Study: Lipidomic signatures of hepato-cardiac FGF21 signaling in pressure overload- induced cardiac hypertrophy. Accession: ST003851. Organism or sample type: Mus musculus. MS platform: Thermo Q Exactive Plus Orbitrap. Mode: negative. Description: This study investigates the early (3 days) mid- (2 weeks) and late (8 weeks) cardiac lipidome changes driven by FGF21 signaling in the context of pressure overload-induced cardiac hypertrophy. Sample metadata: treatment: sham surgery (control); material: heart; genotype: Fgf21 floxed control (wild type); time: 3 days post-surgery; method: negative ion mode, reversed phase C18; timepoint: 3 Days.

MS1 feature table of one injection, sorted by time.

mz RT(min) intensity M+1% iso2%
804.5791 11.87 6.4e4 - -
955.5231 11.88 1.3e5 66 -
314.8611 11.88 1.1e5 - -
954.5244 11.88 8.9e4 - -
202.8565 11.88 7.4e4 - -
212.9102 11.89 2.5e5 - -
199.8503 11.90 1.1e5 - -
301.9560 11.90 1.0e5 - -
920.5708 11.90 6.3e4 - -
287.9040 11.92 9.5e4 - -
359.8462 11.92 9.4e4 - -
178.9768 11.92 7.3e4 - -
180.9724 11.92 6.7e4 - -
332.8274 11.94 1.6e5 - -
794.5730 11.94 1.2e5 59 -
202.9930 11.95 1.1e5 - -
245.0043 11.95 8.0e4 - -
230.9882 11.98 8.3e4 - -
343.8535 11.99 1.2e5 - -
298.8658 11.99 6.7e4 - -
341.8581 12.00 3.2e5 - -
206.9720 12.00 9.6e4 - -
253.0105 12.00 6.5e4 - -
909.6444 12.01 1.1e5 - -
303.0076 12.02 7.2e4 - -
373.0112 12.03 1.4e5 - -
188.9972 12.03 1.3e5 - -
340.8602 12.04 1.3e5 - -
319.0028 12.05 9.5e4 - -
185.0022 12.05 6.9e4 - -
212.9974 12.06 9.3e4 - -
471.0089 12.06 6.2e4 - -
772.5873 12.08 1.0e5 - -
289.0118 12.08 6.3e4 - -
573.0377 12.08 6.2e4 - -
946.5861 12.09 1.6e5 - -
341.0045 12.09 1.3e5 - -
230.9882 12.09 7.5e4 - -
549.0377 12.09 6.5e4 - -
433.0486 12.09 6.4e4 - -
387.0269 12.11 1.3e5 - -
827.4739 12.11 1.2e5 - -
874.4767 12.11 9.6e4 - -
527.0153 12.11 7.0e4 - -
543.0467 12.12 7.4e4 - -
625.0501 12.12 6.8e4 - -
245.0042 12.13 8.0e4 - -
477.0184 12.13 7.2e4 - -
575.0532 12.13 6.8e4 - -
826.4711 12.15 2.0e5 - -
900.5965 12.15 1.2e5 54 -
187.9773 12.15 1.2e5 - -
894.6252 12.16 1.3e5 51 -
194.9234 12.16 6.4e4 - -
982.5401 12.19 1.9e5 35 -
180.9908 12.19 6.9e4 - -
657.0568 12.19 6.6e4 - -
757.5591 12.20 2.3e5 33 -
947.5890 12.20 9.2e4 - -
772.5873 12.21 1.1e5 - -
401.0060 12.21 9.9e4 - -
629.0254 12.21 6.6e4 - -
980.5399 12.22 1.7e5 - -
978.5752 12.22 1.0e5 54 -
252.9906 12.23 7.1e4 - -
221.0038 12.23 6.5e4 - -
234.9997 12.24 9.5e4 - -
769.6148 12.24 7.8e4 - -
527.0351 12.24 6.3e4 - -
220.8868 12.25 1.8e5 - -
222.8839 12.25 1.1e5 - -
780.5834 12.26 1.9e5 - -
405.0174 12.26 1.1e5 - -
870.6245 12.26 8.0e4 71 -
927.5069 12.26 6.2e4 - -
337.0300 12.27 1.0e5 - -
559.0412 12.27 7.3e4 - -
491.0342 12.27 6.4e4 - -
245.0041 12.28 8.0e4 - -
772.5894 12.28 7.7e4 - -
217.0088 12.28 6.2e4 - -
981.5384 12.29 2.9e5 - -
186.9979 12.29 1.2e5 - -
223.0195 12.29 7.5e4 - -
515.0518 12.29 7.0e4 - -
481.0131 12.30 7.1e4 - -
937.4903 12.30 6.8e4 58 -
822.5810 12.31 8.4e4 - -
307.0026 12.32 7.6e4 - -
245.0042 12.32 6.9e4 - -
678.5300 12.35 1.5e5 48 -
323.0140 12.35 1.3e5 - -
449.0070 12.35 6.2e4 - -
627.5326 12.37 2.1e5 42 -
297.0171 12.37 6.9e4 - -
174.9977 12.37 6.3e4 - -
365.0249 12.38 8.7e4 - -
247.0000 12.39 1.3e5 - -
241.0104 12.40 1.6e5 - -
197.0023 12.40 1.0e5 - -
1234.7400 12.40 8.3e4 - -
230.9883 12.40 8.0e4 - -
593.0438 12.40 7.7e4 - -
943.5006 12.40 7.5e4 - -
437.0236 12.41 1.0e5 - -
768.5565 12.44 1.5e5 50 -
209.0037 12.44 1.1e5 - -
245.0044 12.44 8.7e4 - -
367.0205 12.44 7.8e4 - -
313.0124 12.44 6.4e4 - -
356.9082 12.44 6.3e4 - -
844.5872 12.47 1.2e5 47 -
248.9992 12.47 7.5e4 - -
431.0165 12.48 7.1e4 - -
182.9864 12.49 6.9e4 - -
332.8274 12.54 1.9e5 - -
967.5015 12.54 1.2e5 60 -
243.9136 12.54 7.4e4 - -
1233.7366 12.55 8.7e4 - -
332.9986 12.55 8.2e4 - -
591.0480 12.55 6.6e4 - -
334.8245 12.58 6.7e4 - -
884.6310 12.60 7.8e4 - -
210.9162 12.60 6.8e4 - -
883.6282 12.63 2.7e5 - -
301.9561 12.63 1.4e5 - -
305.0033 12.63 7.4e4 - -
216.8456 12.69 9.5e4 - -
358.8485 12.69 9.1e4 - -
324.7955 12.73 6.9e4 - -
802.5775 12.74 2.6e5 - -
401.8815 12.74 2.3e5 36 -
183.8552 12.74 6.7e4 - -
349.8174 12.75 1.2e5 - -
908.6409 12.76 2.4e5 46 -
803.5814 12.77 1.8e5 - -
359.8463 12.77 1.6e5 - -
730.5680 12.77 1.0e5 - -
183.9163 12.77 6.4e4 - -
283.7819 12.78 7.7e4 - -
287.9041 12.79 2.0e5 - -
219.8324 12.79 1.1e5 - -
322.7984 12.79 9.0e4 - -
245.0042 12.80 7.1e4 - -
227.9067 12.80 6.5e4 - -
200.8507 12.81 1.1e5 - -
243.9530 12.81 9.5e4 - -
456.8333 12.81 7.3e4 - -
229.8613 12.82 1.1e5 - -
277.8751 12.82 7.0e4 - -
230.9869 12.83 7.0e4 - -
212.9974 12.84 7.9e4 - -
395.0155 12.84 7.6e4 - -
245.0039 12.86 7.6e4 - -
259.9012 12.87 3.0e5 - -
260.8992 12.87 7.2e4 - -
202.8565 12.88 2.2e5 - -
256.9065 12.88 1.3e5 - -
230.9884 12.88 9.1e4 - -
778.5667 12.91 1.2e5 - -
244.8972 12.92 1.0e5 - -
336.9937 12.92 7.5e4 - -
214.9931 12.93 1.0e5 - -
161.9125 12.93 9.9e4 - -
331.8296 12.93 6.6e4 - -
271.0013 12.93 6.3e4 - -
300.9920 12.94 8.9e4 - -
358.9957 12.94 8.7e4 - -
217.8778 12.94 7.7e4 - -
233.0040 12.96 1.4e5 - -
914.6049 12.96 1.3e5 56 -
212.9974 12.96 1.1e5 - -
397.0113 12.96 6.7e4 - -
219.0045 12.96 6.6e4 - -
249.0156 12.96 6.3e4 - -
279.0066 12.96 6.2e4 - -
800.6275 12.97 2.3e5 49 -
222.9995 12.97 1.2e5 - -
283.0014 12.97 1.1e5 - -
356.9997 12.97 1.1e5 - -
704.5462 12.97 1.0e5 52 -
315.0079 12.97 9.2e4 - -
243.8993 12.97 8.0e4 - -
397.0311 12.97 7.6e4 - -
240.9904 12.97 7.4e4 - -
365.0048 12.97 7.2e4 - -
435.0276 12.97 7.1e4 - -
467.0144 12.97 6.6e4 - -
355.0204 12.98 1.7e5 - -
626.5296 12.98 9.1e4 70 -
541.0312 12.98 6.7e4 - -
645.0377 12.98 6.2e4 - -
662.5743 12.99 9.8e4 - -
262.9953 12.99 9.8e4 - -
423.0084 12.99 8.5e4 - -
229.0090 13.00 1.1e5 - -
333.0189 13.00 9.5e4 - -
276.9917 13.00 9.3e4 - -
331.0032 13.00 8.5e4 - -
268.9858 13.00 8.4e4 - -
245.0044 13.00 8.3e4 - -
320.9983 13.01 8.0e4 - -
601.0310 13.01 7.5e4 - -
812.5829 13.02 1.8e5 52 -
193.0862 13.02 6.7e4 - -
665.0441 13.02 6.4e4 - -
844.4815 13.04 2.7e5 53 -
892.4878 13.04 2.0e5 - -
782.5723 13.04 1.6e5 57 -
714.5459 13.04 1.4e5 44 -
1490.1182 13.04 8.4e4 - -
816.5777 13.04 6.2e4 - -
812.5440 13.05 1.0e5 64 -
206.9880 13.05 1.0e5 - -
547.0218 13.05 8.6e4 - -
218.9881 13.06 1.5e5 - -
760.5662 13.06 1.2e5 60 -
485.0248 13.06 7.7e4 - -
539.0352 13.06 7.2e4 - -
295.0015 13.06 6.9e4 - -
890.6302 13.07 9.2e4 51 -
445.0123 13.07 7.3e4 - -
415.0018 13.07 7.2e4 - -
1007.5548 13.07 7.0e4 - -
1234.7399 13.07 6.5e4 - -
370.9958 13.07 6.3e4 - -
855.5963 13.07 6.2e4 - -
653.0452 13.07 6.2e4 - -
698.5506 13.08 2.8e5 41 -
1381.8585 13.08 2.1e5 106 -
212.9971 13.08 8.9e4 - -
866.5934 13.08 8.5e4 69 -
451.0030 13.08 6.6e4 - -
473.2832 13.09 1.8e5 34 -
896.6406 13.09 1.2e5 46 -
766.5406 13.09 1.1e5 - -
1355.8424 13.11 2.7e5 66 -
741.5652 13.11 8.0e4 - -
805.5967 13.11 7.6e4 - -
623.0347 13.11 6.3e4 - -
607.0410 13.11 6.2e4 - -
653.5484 13.12 2.4e5 50 -
757.6136 13.12 2.0e5 - -
834.6357 13.12 1.9e5 54 -
920.6408 13.12 1.8e5 68 -
943.5012 13.12 1.7e5 - -
688.5896 13.14 2.2e5 - -
807.6171 13.14 2.1e5 47 -
774.5456 13.14 2.0e5 56 -
965.5764 13.14 1.9e5 - -
758.6186 13.14 1.9e5 - -
757.6273 13.14 1.8e5 37 -
152.9958 13.14 1.1e5 - -
445.0322 13.14 7.6e4 - -
880.6057 13.14 7.1e4 - -
227.0124 13.14 6.5e4 - -
790.5409 13.16 3.1e5 54 -
931.6232 13.16 2.9e5 85 20
850.5617 13.16 1.9e5 - -
834.5310 13.16 1.2e5 - -
677.5461 13.16 1.1e5 - -
870.4973 13.16 9.7e4 - -
919.5012 13.16 9.3e4 - -
746.5145 13.16 7.8e4 - -
597.0558 13.16 7.3e4 - -
626.5486 13.17 2.0e5 41 -
790.5985 13.17 1.8e5 54 -
842.5930 13.17 1.7e5 52 -
754.5773 13.17 1.7e5 47 -
297.1629 13.17 9.4e4 - -
245.0042 13.17 7.8e4 - -
612.5578 13.18 1.7e5 - -
854.5928 13.18 1.1e5 - -
599.0351 13.19 7.5e4 - -
918.6616 13.20 1.8e5 60 -
215.8454 13.20 9.5e4 - -
230.9875 13.20 7.6e4 - -
431.0163 13.20 7.3e4 - -
413.0061 13.20 6.7e4 - -
892.6453 13.21 2.9e5 46 -
879.5969 13.21 2.0e5 - -
851.5650 13.21 9.8e4 - -
681.5260 13.23 1.6e5 - -
869.6762 13.23 1.5e5 56 -
766.5771 13.23 1.1e5 44 -
427.0218 13.23 6.6e4 - -
317.0072 13.23 6.3e4 - -
816.6136 13.24 2.8e5 - -
688.5892 13.24 1.7e5 - -
928.5197 13.24 1.3e5 86 -
792.5926 13.24 1.0e5 - -
927.5059 13.24 9.5e4 - -
870.5641 13.25 2.3e5 68 -
1263.8319 13.25 2.3e5 59 -
878.5017 13.25 1.9e5 61 -
481.3329 13.25 1.9e5 - -
908.6407 13.25 1.8e5 49 -
885.6438 13.25 1.5e5 - -
212.9974 13.25 1.2e5 - -
725.5417 13.25 1.1e5 - -
900.5089 13.25 1.0e5 - -
349.0139 13.25 9.3e4 - -
481.0132 13.25 8.0e4 - -
549.0379 13.25 7.9e4 - -
878.5934 13.27 2.9e5 - -
957.6380 13.27 1.2e5 58 -
641.0450 13.27 7.8e4 - -
459.3278 13.27 7.7e4 - -
565.0126 13.27 7.6e4 - -
363.0294 13.27 7.6e4 - -
661.0320 13.27 7.1e4 - -
381.0201 13.27 6.9e4 - -
609.0386 13.27 6.4e4 - -
808.5861 13.28 2.0e5 45 -
245.0042 13.28 8.6e4 - -
505.3331 13.28 8.1e4 - -
833.6324 13.28 7.1e4 - -
475.0218 13.28 6.5e4 - -
621.0383 13.28 6.3e4 - -
832.5876 13.29 3.0e5 52 -
835.5337 13.29 9.2e4 - -
413.0260 13.29 8.9e4 - -
992.5907 13.29 7.6e4 89 -
461.0438 13.29 7.6e4 - -
941.4765 13.29 7.0e4 - -
764.5512 13.30 2.5e5 66 -
1211.7525 13.32 1.9e5 85 33
1152.7651 13.32 1.7e5 - -
612.5581 13.32 1.7e5 - -
581.0247 13.32 6.7e4 - -
673.5748 13.33 1.8e5 - -
910.6564 13.33 1.1e5 72 -
342.8557 13.33 9.9e4 - -
868.6088 13.33 9.1e4 - -
277.0109 13.33 6.6e4 - -
399.0102 13.33 6.6e4 - -
732.5564 13.34 2.3e5 46 -
873.6435 13.34 1.5e5 - -
202.8564 13.34 1.3e5 - -
1235.7515 13.34 1.1e5 87 -
219.8323 13.34 1.0e5 - -
243.9530 13.34 1.0e5 - -
775.5858 13.34 1.0e5 - -
199.8503 13.34 8.7e4 - -
243.8993 13.34 6.3e4 - -
256.9065 13.34 6.2e4 - -
712.5665 13.35 2.5e5 44 -
198.8636 13.35 2.2e5 - -
259.9011 13.35 1.5e5 - -
161.9124 13.35 9.5e4 - -
802.4718 13.35 9.5e4 - -
851.4746 13.35 9.3e4 - -
742.5774 13.35 9.3e4 - -
513.0193 13.37 6.5e4 - -
277.8750 13.37 6.3e4 - -
814.6429 13.38 2.6e5 - -
928.6206 13.38 1.8e5 - -
215.8454 13.38 1.1e5 - -
515.0154 13.38 8.9e4 - -
953.5219 13.38 7.6e4 - -
212.9102 13.39 2.8e5 - -
676.5896 13.39 2.1e5 - -
226.9945 13.39 1.5e5 - -
880.6089 13.39 8.0e4 52 -
230.9865 13.39 6.6e4 - -
960.6463 13.41 3.0e5 - -
872.6401 13.41 2.4e5 - -
819.6620 13.41 2.2e5 41 -
877.4902 13.41 1.6e5 - -
828.4867 13.41 1.5e5 55 -
868.6448 13.41 1.4e5 61 -
640.5453 13.41 1.2e5 - -
876.4917 13.41 9.0e4 - -
960.6710 13.43 2.7e5 67 28
774.5821 13.43 1.6e5 - -
170.9864 13.43 1.5e5 - -
718.5614 13.43 1.3e5 - -
894.6609 13.43 1.0e5 53 -
537.0180 13.43 7.6e4 - -
591.0478 13.43 7.3e4 - -
427.0216 13.43 6.7e4 - -
1005.6070 13.44 2.2e5 - -
927.5064 13.44 1.9e5 63 -
781.5855 13.44 1.6e5 - -
762.6028 13.44 1.5e5 51 -
611.5650 13.44 6.8e4 - -
597.0556 13.44 6.7e4 - -
847.6480 13.45 2.6e5 - -
925.6636 13.45 2.5e5 56 -
878.5018 13.45 2.5e5 64 -
874.6660 13.45 2.4e5 49 -
704.5615 13.45 2.0e5 37 -
633.5583 13.45 1.9e5 44 -
830.6094 13.45 1.3e5 - -
365.0049 13.45 7.6e4 - -
190.8874 13.45 7.3e4 - -
164.8944 13.45 6.4e4 - -
990.7104 13.47 2.7e5 - -
808.5865 13.47 1.6e5 - -
200.9973 13.47 1.3e5 - -
